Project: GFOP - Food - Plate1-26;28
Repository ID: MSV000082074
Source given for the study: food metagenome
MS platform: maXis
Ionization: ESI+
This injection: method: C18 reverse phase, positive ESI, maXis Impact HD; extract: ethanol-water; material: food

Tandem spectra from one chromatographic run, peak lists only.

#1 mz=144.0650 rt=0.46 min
(98.061, 5);(112.020, 22);(113.029, 100);(114.034, 5);(126.037, 21)

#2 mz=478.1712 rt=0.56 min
(72.082, 2);(107.052, 2);(120.080, 100);(121.084, 11);(131.049, 3);(136.075, 2);(149.059, 6);(163.036, 4);(166.052, 4);(166.085, 96);(167.089, 8);(259.058, 2);(335.075, 2)

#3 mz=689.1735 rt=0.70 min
(163.038, 21);(185.020, 3);(197.042, 16);(211.100, 4);(215.052, 7);(275.051, 3);(335.074, 100);(336.078, 19);(337.094, 4);(353.082, 6);(377.083, 19);(378.086, 5);(379.087, 3);(465.073, 3);(527.159, 2)

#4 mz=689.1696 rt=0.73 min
(135.040, 1);(163.037, 19);(164.043, 4);(185.022, 4);(197.042, 17);(198.044, 2);(211.095, 5);(215.052, 9);(296.082, 2);(317.064, 2);(327.033, 2);(335.074, 100);(336.075, 12);(337.087, 4);(353.092, 3);(377.085, 28);(378.090, 4);(465.070, 3)

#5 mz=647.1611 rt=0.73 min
(127.040, 2);(145.031, 5);(163.038, 39);(164.045, 4);(181.087, 1);(189.054, 2);(193.050, 4);(201.050, 1);(211.086, 2);(235.060, 4);(277.070, 2);(291.101, 11);(292.105, 3);(295.079, 6);(317.065, 1);(335.003, 2);(335.074, 100);(336.076, 14);(337.104, 8);(353.083, 2)

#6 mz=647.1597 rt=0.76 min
(130.050, 3);(145.031, 36);(146.037, 3);(147.029, 2);(162.057, 14);(163.039, 48);(164.043, 3);(189.053, 2);(193.052, 4);(211.096, 2);(217.048, 2);(228.065, 4);(231.063, 2);(235.057, 3);(259.059, 3);(274.073, 2);(287.052, 2);(291.101, 49);(292.104, 6);(293.097, 2);(295.077, 9);(317.072, 1);(319.080, 1);(335.073, 100);(336.076, 13);(337.053, 1);(337.094, 6);(353.086, 2);(397.070, 1)

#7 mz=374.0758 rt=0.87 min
(89.038, 3);(117.033, 8);(125.073, 3);(129.102, 3);(135.043, 27);(136.043, 3);(142.997, 4);(145.028, 15);(161.009, 4);(163.039, 100);(164.043, 9);(179.033, 5);(185.018, 4);(197.042, 3);(203.023, 4);(207.015, 3);(213.005, 2);(215.052, 10);(229.038, 3);(231.016, 5);(237.005, 4);(249.033, 3);(255.020, 5);(273.028, 10);(309.022, 3);(323.042, 3)

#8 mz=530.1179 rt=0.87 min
(135.042, 11);(136.060, 6);(145.026, 14);(163.038, 100);(164.041, 13);(309.024, 5);(313.140, 5);(411.059, 9);(429.073, 12);(430.072, 8);(527.161, 4)

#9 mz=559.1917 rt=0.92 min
(132.079, 1);(144.080, 2);(146.059, 12);(147.061, 1);(159.091, 3);(163.038, 3);(188.070, 100);(189.073, 16);(205.096, 32);(206.100, 3)

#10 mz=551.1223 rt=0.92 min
(117.033, 5);(135.043, 11);(145.027, 5);(163.038, 100);(164.041, 13);(188.070, 8);(189.077, 2);(205.095, 3);(219.001, 3);(237.008, 4);(249.027, 4);(255.016, 2);(273.031, 3);(333.027, 3);(367.039, 2);(375.041, 2);(393.051, 9);(394.056, 2);(411.058, 12);(412.061, 5);(429.071, 13);(430.079, 4);(447.082, 4)

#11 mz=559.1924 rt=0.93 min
(132.080, 1);(144.080, 3);(146.059, 10);(147.062, 1);(159.090, 3);(163.039, 3);(188.070, 100);(189.073, 12);(205.096, 31);(206.098, 4)

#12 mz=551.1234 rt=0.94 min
(117.034, 2);(135.044, 9);(145.027, 8);(146.030, 2);(146.057, 2);(163.038, 100);(164.042, 13);(188.070, 6);(231.018, 2);(237.008, 5);(255.018, 2);(273.025, 4);(305.032, 2);(315.029, 1);(323.041, 1);(333.024, 3);(343.028, 2);(365.054, 3);(393.049, 5);(411.057, 7);(412.057, 2);(429.073, 18);(430.075, 4);(447.084, 4);(479.091, 2);(523.073, 2);(531.082, 2)

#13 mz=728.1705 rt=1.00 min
(135.043, 1);(145.028, 1);(163.038, 87);(164.042, 8);(165.041, 1);(185.018, 5);(197.042, 3);(215.051, 15);(355.103, 10);(356.103, 1);(359.074, 7);(377.002, 3);(377.083, 100);(378.088, 11);(379.091, 1);(393.048, 1);(411.067, 1);(429.071, 1);(622.028, 1)

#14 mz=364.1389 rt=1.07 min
(138.056, 5);(138.092, 5);(154.049, 67);(155.052, 9);(163.036, 4);(180.061, 10);(210.077, 30);(228.086, 100);(229.085, 9);(345.131, 4);(364.139, 83)

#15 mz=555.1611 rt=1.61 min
(144.051, 6);(144.080, 100);(145.084, 10);(163.038, 2);(173.100, 2);(188.071, 7);(215.017, 2);(217.097, 80);(218.101, 12)

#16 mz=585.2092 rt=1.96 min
(130.064, 3);(158.096, 42);(159.099, 5);(168.080, 2);(187.123, 1);(188.070, 11);(189.073, 1);(214.086, 31);(215.090, 4);(231.112, 100);(232.116, 15);(233.117, 1)

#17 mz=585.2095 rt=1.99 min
(130.064, 3);(144.079, 1);(154.064, 1);(158.096, 45);(159.099, 5);(168.080, 3);(185.108, 1);(188.070, 11);(189.073, 1);(214.086, 31);(215.089, 5);(231.112, 100);(232.116, 14);(233.118, 1)

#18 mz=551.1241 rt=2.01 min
(117.033, 3);(135.044, 5);(145.027, 6);(161.011, 1);(163.038, 100);(164.042, 9);(165.043, 2);(195.088, 1);(213.006, 2);(231.015, 4);(249.028, 4);(255.018, 2);(267.038, 1);(273.027, 7);(323.042, 1);(343.071, 1);(351.037, 2);(359.066, 2);(361.041, 1);(365.059, 1);(367.031, 2);(367.065, 1);(369.048, 2);(374.077, 5);(385.043, 1);(387.063, 3);(393.049, 4);(405.067, 6);(406.071, 1);(411.059, 14);(412.065, 2);(413.061, 1);(423.075, 1);(429.069, 17);(430.077, 3);(447.079, 3)

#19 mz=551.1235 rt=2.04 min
(117.034, 2);(135.041, 5);(145.027, 6);(162.980, 1);(163.038, 100);(164.042, 10);(195.088, 5);(203.021, 2);(213.010, 2);(231.018, 2);(237.007, 2);(249.025, 6);(255.018, 4);(267.039, 1);(273.027, 6);(299.048, 1);(323.045, 1);(341.055, 3);(349.063, 1);(351.043, 1);(361.038, 1);(369.045, 2);(374.077, 3);(385.041, 1);(387.062, 3);(393.050, 5);(405.072, 5);(411.059, 11);(412.065, 2);(423.081, 2);(429.071, 16);(430.078, 2);(447.084, 3)

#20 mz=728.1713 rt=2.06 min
(163.038, 66);(164.042, 7);(215.052, 2);(355.103, 15);(356.106, 2);(359.074, 2);(374.075, 6);(377.085, 100);(378.088, 12);(379.089, 1);(411.061, 2);(429.070, 2);(551.125, 2);(567.104, 1);(585.112, 3)

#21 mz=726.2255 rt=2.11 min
(163.039, 100);(164.042, 10);(165.044, 1);(355.103, 21);(356.104, 4);(359.075, 1);(374.077, 7);(377.084, 67);(378.087, 2);(411.060, 2);(429.071, 3);(551.124, 2);(567.103, 2);(585.115, 4);(586.117, 1)

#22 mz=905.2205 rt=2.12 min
(145.030, 2);(163.038, 100);(164.042, 11);(165.043, 2);(355.104, 1);(361.047, 1);(374.076, 87);(375.077, 11);(376.070, 3);(383.082, 4);(387.062, 2);(393.052, 2);(395.090, 2);(405.072, 3);(411.063, 3);(412.063, 1);(423.079, 2);(429.070, 5);(551.124, 64);(551.561, 2);(551.625, 42);(552.127, 13);(552.627, 4);(553.124, 3);(553.625, 2);(555.077, 2);(567.103, 5);(568.106, 2);(573.101, 2);(585.115, 20);(586.119, 5);(587.120, 2);(603.121, 2);(747.146, 34);(748.149, 10);(749.150, 2)

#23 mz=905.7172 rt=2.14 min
(135.043, 1);(145.026, 2);(163.038, 100);(164.042, 8);(302.068, 1);(355.102, 1);(374.075, 83);(375.078, 11);(376.078, 2);(383.081, 3);(387.057, 1);(405.072, 2);(411.060, 6);(423.089, 1);(429.073, 4);(447.082, 1);(470.101, 1);(551.123, 56);(551.625, 34);(552.128, 14);(552.632, 2);(553.131, 3);(555.075, 2);(567.102, 6);(568.107, 1);(573.091, 2);(585.044, 1);(585.113, 18);(586.120, 5);(587.121, 2);(591.105, 1);(603.127, 3);(747.144, 27);(748.150, 10);(749.147, 4)

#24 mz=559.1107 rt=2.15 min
(135.042, 5);(145.030, 8);(163.038, 100);(164.042, 15);(363.014, 5);(377.093, 6);(378.989, 12);(409.024, 24)

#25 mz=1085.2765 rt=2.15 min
(163.038, 15);(164.042, 2);(374.076, 17);(375.078, 2);(377.084, 100);(378.087, 18);(379.089, 3);(551.123, 23);(551.625, 13);(552.128, 5);(552.627, 1);(585.115, 2);(747.145, 4);(748.152, 1)

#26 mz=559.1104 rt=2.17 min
(135.041, 6);(145.029, 4);(163.038, 100);(164.043, 9);(330.989, 5);(345.006, 4);(377.091, 8);(378.992, 12);(391.015, 4);(409.019, 18);(427.033, 4)

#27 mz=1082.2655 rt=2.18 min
(163.038, 16);(164.043, 2);(374.075, 22);(375.077, 2);(377.084, 100);(378.088, 13);(379.090, 2);(383.078, 1);(551.123, 32);(551.625, 17);(552.127, 7);(552.628, 2);(585.110, 2);(747.144, 6);(748.145, 2)

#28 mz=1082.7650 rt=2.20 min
(163.038, 18);(164.042, 2);(374.075, 23);(375.078, 2);(377.084, 100);(378.087, 15);(379.091, 2);(383.084, 2);(551.123, 30);(551.625, 15);(552.126, 7);(552.627, 2);(553.124, 1);(585.112, 3);(747.146, 7);(748.146, 2)

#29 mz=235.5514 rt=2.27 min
(89.038, 19);(107.048, 4);(117.033, 22);(124.992, 18);(126.999, 3);(135.044, 46);(136.047, 4);(139.008, 4);(143.001, 36);(145.026, 26);(161.011, 17);(163.038, 100);(164.043, 5);(167.001, 4);(169.017, 5);(170.996, 3);(179.020, 7);(185.010, 9);(187.029, 5);(189.005, 4);(203.023, 6);(213.008, 8);(231.018, 6)

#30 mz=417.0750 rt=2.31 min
(135.046, 8);(145.028, 12);(163.040, 100);(164.042, 11);(201.122, 7);(237.008, 7);(299.044, 5);(411.069, 8)
